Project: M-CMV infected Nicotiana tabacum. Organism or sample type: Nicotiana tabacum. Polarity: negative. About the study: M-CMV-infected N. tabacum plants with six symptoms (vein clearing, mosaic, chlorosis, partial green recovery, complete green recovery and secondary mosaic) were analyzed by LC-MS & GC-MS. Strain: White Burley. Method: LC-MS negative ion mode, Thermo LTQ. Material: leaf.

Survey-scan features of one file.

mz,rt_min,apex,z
307.4,5.65,3.0e3,-
360.5,5.65,3.0e3,-
379.2,5.65,2.3e3,-
995.5,5.65,1.4e3,-
597.8,5.65,1.4e3,-
596.6,5.65,1.4e3,-
952.6,5.65,4.6e3,-
380.9,5.65,4.3e3,-
859.8,5.65,3.3e3,-
511.7,5.65,2.7e3,-
443.4,5.65,2.6e3,-
856.5,5.65,2.4e3,-
966.8,5.65,2.1e3,-
226.3,5.65,2.0e3,-
521.5,5.65,1.7e3,-
804.6,5.65,1.3e3,-
565.0,5.65,1.2e3,-
968.6,5.65,9.6e2,-
421.6,5.65,9.3e2,-
261.4,5.65,7.7e2,-
885.6,5.66,4.3e3,-
837.2,5.66,3.5e3,-
106.2,5.66,2.8e3,-
144.0,5.66,1.3e3,-
539.7,5.66,1.3e3,-
867.8,5.66,1.1e3,-
974.0,5.66,9.5e2,-
488.7,5.66,6.4e2,-
953.6,5.67,4.9e3,-
886.9,5.67,4.6e3,-
796.6,5.67,4.0e3,1
835.4,5.67,3.5e3,-
780.5,5.67,2.2e3,-
921.3,5.67,2.2e3,-
664.8,5.67,2.1e3,-
813.4,5.67,1.9e3,-
755.9,5.67,1.6e3,-
905.8,5.67,1.5e3,-
934.8,5.67,1.5e3,-
393.5,5.67,1.3e3,-
